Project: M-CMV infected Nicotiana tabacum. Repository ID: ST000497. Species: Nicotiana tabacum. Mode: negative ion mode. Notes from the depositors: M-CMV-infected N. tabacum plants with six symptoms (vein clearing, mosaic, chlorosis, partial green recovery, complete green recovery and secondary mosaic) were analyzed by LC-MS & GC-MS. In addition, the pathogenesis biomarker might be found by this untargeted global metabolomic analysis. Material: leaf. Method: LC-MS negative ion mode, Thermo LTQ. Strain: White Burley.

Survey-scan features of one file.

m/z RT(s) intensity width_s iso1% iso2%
888.7 336 1.2e3 6 - -
917.4 336 9.6e2 3 - -
801.6 336 4.8e3 6 - -
796.7 336 4.6e3 9 - -
395.5 336 4.4e3 4 - -
737.8 336 3.0e3 3 - -
688.6 336 2.7e3 3 - -
977.4 336 2.2e3 6 - -
778.5 336 2.2e3 4 - -
756.7 336 2.2e3 4 - -
189.2 336 1.4e3 9 - -
853.8 336 1.3e3 7 - -
861.3 337 5.0e3 4 - -
437.5 337 3.5e3 3 - -
341.5 337 3.5e3 4 - -
827.1 337 2.0e3 4 - -
428.8 337 1.8e3 2 - -
94.0 337 1.8e3 12 - -
904.7 337 1.6e3 3 - -
174.2 337 1.6e3 7 - -
100.1 337 1.6e3 9 - -
673.0 337 1.5e3 5 - -
867.6 337 1.5e3 3 - -
813.7 337 1.4e3 5 - -
692.6 337 1.4e3 5 - -
658.2 337 1.4e3 2 - -
391.3 337 1.2e3 4 - -
130.0 337 1.2e3 4 - -
197.2 337 1.0e3 5 - -
303.5 337 4.1e3 4 - -
876.7 337 4.1e3 12 72 -
588.5 337 2.8e3 2 - -
869.7 337 2.6e3 7 - -
673.7 337 2.6e3 4 - -
824.9 337 2.2e3 5 - -
696.6 337 1.9e3 4 - -
701.9 337 1.8e3 3 - -
326.6 337 1.7e3 3 - -
623.8 337 1.7e3 10 - -
907.6 337 1.5e3 3 - -
